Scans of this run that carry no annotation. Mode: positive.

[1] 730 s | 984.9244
384.3258	206
385.3272	121
385.3414	55
401.3557	216
402.3584	147
639.5748	123
665.5969	603
666.5975	999
667.5855	39
667.6168	182
683.6026	88
684.6122	105
939.8588	57
948.8525	129
948.8822	55
949.8696	101
966.8648	264
967.8820	400

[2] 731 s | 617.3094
80.0510	13
89.0594	20
90.0607	7
107.0544	30
177.1103	29
336.3210	40
353.3546	14
557.2213	17
557.2446	51
617.3100	999

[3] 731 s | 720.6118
384.3285	105
385.3299	169
386.3333	134
401.3567	37
402.3564	150
403.3593	125
666.5987	36
667.6017	999
685.6098	110
685.6382	57
703.6207	504
720.6121	211

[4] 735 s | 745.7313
355.2985	32
367.2966	47
384.3244	221
385.3288	138
386.3409	153
387.3448	191
401.3526	186
402.3512	136
403.3698	67
404.3705	96
665.5956	437
667.5987	79
668.6136	999
682.5997	31
683.6104	128
685.6324	45
686.6284	445
701.6200	309

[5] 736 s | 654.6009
245.2294	32
262.2538	114
280.2637	126
298.2748	58
356.3504	33
618.5809	168
636.5887	999
654.5982	820

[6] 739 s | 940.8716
358.3099	116
375.3347	111
384.3290	189
385.3362	38
386.3371	66
401.3491	208
403.3677	125
639.5768	648
640.5703	117
640.5865	55
665.5817	82
666.6042	107
667.6090	659
922.8362	53
923.8479	999
924.8751	53

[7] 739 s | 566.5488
62.0601	155
85.1025	76
91.0589	39
107.0451	43
116.9646	45
121.0624	68
133.0601	36
177.0908	55
282.2777	813
300.2843	197
310.3085	999
328.3219	896
566.5472	197

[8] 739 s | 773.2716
221.0792	114
221.0855	114
222.0858	268
281.0476	129
282.0512	129
295.1010	176
296.1006	221
369.1136	444
370.1140	913
401.3452	77
599.4559	189
668.5989	332
676.5587	267
696.6278	474
696.6510	339
714.6396	412
714.6830	137
773.2657	999

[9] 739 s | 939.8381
375.3338	32
384.3094	33
384.3223	262
401.3260	34
401.3519	229
639.5417	42
639.5848	233
639.6104	42
665.5862	999
683.6182	168
921.7996	34
921.8291	170
921.8857	85

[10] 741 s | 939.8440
384.3247	281
401.3504	302
639.5875	69
665.5922	999
683.6083	145
684.6182	31
921.8143	93
921.8627	72
939.8334	728

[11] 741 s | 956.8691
384.3279	173
401.3529	244
639.5719	88
665.5964	999
683.5984	106
921.8229	172
939.8455	864
939.8952	69

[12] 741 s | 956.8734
384.3250	176
401.3537	214
665.5887	916
683.6076	91
921.8290	127
939.8430	999

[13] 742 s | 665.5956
100.1125	55
364.3545	48
366.3730	54
381.3824	231
383.3980	240
384.3258	61
401.3528	34
647.6402	999
665.5889	47

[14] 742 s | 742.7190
74.0984	296
381.3807	82
382.3866	90
383.3916	77
384.3235	178
386.3399	120
401.3427	100
646.6291	65
647.6360	347
665.6002	309
665.6332	66
682.6385	73
683.5854	77
683.6107	77
683.6509	270
683.7235	50
697.6491	74
742.7185	999

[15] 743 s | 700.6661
105.0708	31
355.2963	41
384.3251	434
386.3418	77
401.3491	284
664.5793	41
665.5915	999
669.6170	31
683.5964	124
683.6314	41

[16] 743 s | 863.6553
116.9676	86
134.9759	35
195.0356	999
384.3271	169
723.5901	114
863.6584	875

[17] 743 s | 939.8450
384.3246	248
401.3563	289
639.5749	80
665.5963	999
683.6038	129
921.8398	142
939.8474	641

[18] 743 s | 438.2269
91.0577	191
105.0725	206
107.0486	402
107.9693	161
119.0527	122
121.0669	123
133.0647	999
163.0748	369
181.0884	195
197.0889	125
227.2077	34
239.1578	103
253.1277	160
353.1258	501
353.1492	626

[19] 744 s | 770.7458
100.1136	121
102.0930	94
102.1291	964
105.0722	71
386.3432	999
387.3376	46
388.3418	46
403.3673	93
405.3782	47
497.3617	52
645.6511	89
669.6331	60
671.6320	241
671.6577	241
681.6475	91
725.4434	125
770.7368	626

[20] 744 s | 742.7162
74.0985	316
384.3216	81
386.3325	96
386.3496	33
401.3472	30
403.3730	91
647.6305	110
665.5716	58
665.6091	39
669.6143	29
669.6398	68
682.6730	30
683.6061	69
683.6320	118
683.6606	59
685.5861	40
739.5811	200
742.7129	999

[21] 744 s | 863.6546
116.9677	131
195.0369	999

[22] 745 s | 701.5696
355.2999	61
367.2979	30
384.3260	459
401.3524	369
665.5948	999
683.6055	196

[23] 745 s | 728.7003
105.0702	47
386.3399	763
403.3653	347
669.6243	999
683.6292	48
728.6945	683

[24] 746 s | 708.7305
100.1133	43
366.3712	100
383.3963	446
649.6550	999
663.6335	61

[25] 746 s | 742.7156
74.0979	468
384.3194	73
386.3355	98
386.3506	74
401.3391	55
403.3548	65
414.3659	41
646.6325	89
647.6223	208
647.6474	89
665.5953	51
665.6160	180
669.6080	78
683.6416	176
683.6675	59
708.6068	239
708.6563	60
742.7128	999

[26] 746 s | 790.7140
122.0963	999
384.3236	175
665.5991	461
669.6646	77
751.6327	408

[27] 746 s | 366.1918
45.0367	129
46.0708	60
89.0611	250
99.0398	59
101.0594	238
105.0720	151
107.0507	290
121.0662	163
133.0655	999
145.0618	373
181.0831	398
195.1205	289
349.2857	221

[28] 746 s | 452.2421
80.0505	999
89.0610	91
133.0637	111
181.0869	432
239.1427	50

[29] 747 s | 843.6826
116.9681	38
143.1208	48
195.0378	259
366.3759	67
383.3937	123
387.3435	39
395.1914	40
649.6595	999
704.6117	320
704.6381	279
704.6741	80
723.5817	223
723.6082	94
843.6896	240

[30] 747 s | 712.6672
366.3752	144
381.3853	139
383.3926	213
384.3174	147
386.3413	194
401.3429	103
403.3665	151
412.3600	153
414.3694	141
431.4003	103
632.5692	80
645.6328	171
649.6531	343
667.6292	429
681.6376	93
694.6421	68
695.6404	999
712.6711	116

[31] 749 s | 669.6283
105.0702	133
386.3396	999
403.3657	343
404.3589	32
669.6238	503

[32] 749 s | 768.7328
100.1138	240
122.0940	32
383.3898	157
386.3401	288
386.3568	65
403.3711	367
649.6575	112
669.5859	76
669.6251	941
708.5884	117
709.6797	78
768.7291	999

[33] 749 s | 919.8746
381.3833	85
386.3359	46
619.6175	49
645.6248	707
645.6575	70
663.6420	142
901.8233	47
901.8565	142
919.8716	999

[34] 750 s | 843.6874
116.9678	37
195.0352	278
383.3989	149
649.6608	999
723.5844	140
723.6154	74
843.6794	264

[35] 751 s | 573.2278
45.0360	56
57.0705	76
89.0569	173
195.0351	93
335.1358	61
416.2645	68
428.1985	69
488.1803	74
515.2084	303
556.4052	157
556.4252	197
573.2238	999

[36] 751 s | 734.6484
384.3322	535
400.3284	175
401.3503	350
663.5696	225
663.6020	225
667.5922	310
667.6173	169
667.6411	113
675.6612	227
681.5683	257
681.5968	371
685.5992	229
699.5873	607
703.6104	174
717.5741	117
717.6116	790
723.5984	999
723.6281	353

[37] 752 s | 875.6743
195.0361	173
364.3588	52
381.3819	99
645.6230	955
663.6364	291
679.5092	43
681.6462	999
875.6647	307

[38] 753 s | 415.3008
74.0982	47
102.1304	37
119.0855	139
415.3060	999

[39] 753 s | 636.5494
91.0559	156
107.0478	85
133.0666	283
217.1264	483
352.3565	999
388.3568	484
591.5704	598
618.5770	809
618.6038	611
619.6071	204

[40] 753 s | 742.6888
74.0978	169
80.0491	50
105.0703	38
384.3280	476
401.3576	113
403.3712	113
646.6191	143
647.6424	999
665.5901	846
669.6071	242
669.6546	97
679.6388	49
682.6487	98
683.5789	245
683.6122	269
683.6343	245
683.6824	98
742.6874	357

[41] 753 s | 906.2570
73.0484	15
147.0667	37
207.0328	40
221.0834	109
266.9955	16
281.0526	149
295.1023	40
341.0161	182
355.0707	344
400.9835	29
415.0346	35
429.0897	447
503.1078	35
724.5937	29
906.2565	999

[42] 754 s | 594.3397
60.0797	49
60.0862	49
99.1183	251
264.2745	154
310.3001	999
577.4511	606
594.3339	615

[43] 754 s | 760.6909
384.3250	329
401.3522	311
665.5944	999
683.6050	204
701.6157	570
760.6846	127

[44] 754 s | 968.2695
80.0500	672
355.2907	44
355.3073	44
384.3253	999
387.3263	46
401.3455	329
404.3804	47
647.5837	60
665.5847	484
665.6038	151
665.6436	272
666.5805	151
666.6188	91
667.6174	469
668.6094	288
668.6370	91
701.6290	62
968.2822	109

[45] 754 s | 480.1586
60.0821	51
87.0425	58
107.9675	53
133.0647	126
136.0808	34
145.0606	35
147.0794	128
181.0800	138
207.0321	53
223.0623	76
255.1510	82
281.0464	86
297.1992	113
355.0765	55
381.2763	86
381.3149	57
395.1812	999

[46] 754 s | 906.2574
147.0655	30
207.0324	36
221.0845	99
266.9965	23
281.0503	117
295.1020	32
341.0179	152
355.0682	326
400.9846	22
415.0335	32
429.0874	466
489.0498	14
503.1075	29
889.2473	17
906.2537	999

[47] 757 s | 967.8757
384.3254	136
386.3397	159
401.3518	155
403.3659	138
665.5966	42
667.6104	999
949.8557	201
967.8721	839

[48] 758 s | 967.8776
384.3256	123
386.3430	156
401.3520	140
403.3700	134
667.6121	999
949.8676	161
967.8763	846

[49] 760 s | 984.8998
384.3255	118
386.3407	127
401.3505	155
403.3664	106
665.5962	69
666.5971	126
667.6106	926
949.8569	172
967.8735	999

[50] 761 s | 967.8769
384.3260	138
386.3412	179
401.3521	144
403.3672	143
667.6108	999
949.8605	174
967.8740	814

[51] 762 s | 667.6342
105.0717	44
131.0878	39
381.3906	74
382.3858	92
383.3910	192
384.3238	194
384.3934	97
385.3189	44
385.3943	83
386.3397	341
401.3481	116
403.3573	33
403.3720	107
498.1963	37
649.6470	999

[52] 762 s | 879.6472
116.9679	115
134.9763	72
195.0349	999
384.3353	130
386.3344	69
403.3839	71
667.6189	479
685.6398	323
723.5978	36

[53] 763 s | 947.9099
381.3826	63
383.3968	55
647.6431	859
929.8902	146
947.9059	999

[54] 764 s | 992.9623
381.3834	55
383.4054	33
647.6376	626
929.8981	135
947.9026	999

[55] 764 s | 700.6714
105.0711	33
355.3013	60
384.3260	441
386.3423	132
400.3568	97
401.3512	356
403.3707	49
641.5892	43
664.5848	49
665.5953	999
682.6098	36
683.6223	434

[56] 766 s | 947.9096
381.3831	59
383.3982	58
647.6416	839
929.8946	119
947.9062	999

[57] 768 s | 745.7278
384.3235	231
385.3305	125
386.3427	136
387.3436	181
401.3549	163
402.3547	108
403.3680	78
404.3683	104
665.5939	464
667.6125	55
668.6115	999
683.5998	80
686.6252	336
701.6133	281

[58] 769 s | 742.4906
74.0968	134
80.0509	92
381.3812	84
382.3870	117
383.3989	87
384.3244	300
386.3400	160
401.3499	395
551.3154	70
646.6262	132
647.6335	673
663.4363	115
665.5977	999
667.6149	169
682.6443	66
683.6475	915
685.6200	93
697.6445	125

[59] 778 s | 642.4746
195.0336	54
276.2294	182
308.2532	100
318.2781	121
330.1686	111
358.3244	52
359.3075	41
360.3272	313
374.2258	113
381.2916	66
386.3371	96
387.3406	78
544.4921	157
557.2468	148
558.2386	58
563.4523	549
624.4597	172
642.4685	999

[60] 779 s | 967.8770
384.3248	242
401.3523	274
665.5929	999
667.6061	161
683.6027	92
949.8307	60
949.8630	166
967.8740	866

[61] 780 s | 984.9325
384.3245	202
401.3529	227
402.3560	39
665.5976	793
666.5978	208
667.6080	115
683.6042	113
684.6070	43
949.8558	123
966.8669	59
967.8755	999

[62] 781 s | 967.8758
384.3234	250
401.3513	281
665.5927	999
667.6097	62
683.6019	113
949.8511	212
967.8715	862

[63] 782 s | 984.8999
384.3256	178
401.3508	217
665.5948	844
666.5980	185
667.6141	41
683.6038	124
949.8541	168
966.8584	49
967.8743	999

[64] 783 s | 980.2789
147.0652	40
207.0320	52
221.0793	31
221.0939	27
266.9970	57
281.0512	247
295.1048	57
341.0136	57
341.0261	129
355.0721	168
415.0345	73
429.0858	238
503.1139	191
663.6420	26
665.5828	27
724.5828	41
963.2428	32
980.2738	999

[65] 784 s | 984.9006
384.3256	181
401.3518	260
665.5927	837
666.5934	212
667.6125	80
683.6068	102
949.8557	136
966.8642	36
967.8768	999

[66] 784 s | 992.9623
381.3890	45
384.3258	91
401.3522	122
645.6213	399
663.6317	117
665.5971	251
666.6053	54
929.8637	54
929.9192	57
947.9033	999
992.9545	35

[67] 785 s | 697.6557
105.0691	80
364.3530	107
381.3870	102
386.3371	409
386.3635	59
397.3804	193
403.3642	284
414.3759	575
431.3886	70
431.4044	62
515.1984	51
620.6093	83
620.6326	56
638.6262	132
643.6174	132
661.6241	230
679.6486	214
697.6552	999

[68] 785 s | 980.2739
147.0658	20
207.0319	30
221.0824	57
266.9998	19
281.0492	204
295.1015	21
326.9633	17
341.0172	128
355.0684	171
369.1253	15
381.3763	24
415.0270	26
429.0879	238
503.1085	161
645.5982	20
645.6337	46
963.2582	27
980.2746	999

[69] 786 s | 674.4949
105.0684	45
355.2996	64
358.3075	436
375.3376	248
384.3267	342
401.3572	139
639.5795	999
657.4856	47
657.5831	211
657.6050	121
674.4891	250

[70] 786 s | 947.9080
364.3586	34
381.3842	106
645.6258	682
647.6419	51
663.6346	155
929.8900	139
947.9081	999

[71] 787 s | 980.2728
147.0668	29
207.0323	38
221.0845	88
266.9997	11
281.0510	206
295.1019	29
326.9701	15
341.0159	110
355.0683	210
369.1193	22
415.0348	63
429.0868	247
475.0089	13
503.1006	218
651.1337	18
963.2205	25
963.2559	23
980.2658	999

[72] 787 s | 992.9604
381.3782	33
645.6265	323
663.6301	35
663.6514	41
929.8838	59
929.9102	55
947.9062	999

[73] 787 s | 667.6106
100.1122	81
105.0742	52
365.3475	59
367.3710	39
381.3801	180
382.3820	40
382.3904	90
383.3906	70
384.3244	389
385.4018	100
386.3388	221
401.3494	61
413.1783	62
649.6467	999
667.6158	817

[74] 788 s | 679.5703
381.3874	66
381.4004	14
661.6277	201
679.5720	999

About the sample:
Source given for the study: unidentified soil organisms
Instrument: TripleTOF 5600
Method: positive mode, TripleTOF 5600
Material: soil
Study: Nitrogen deposition soil samples
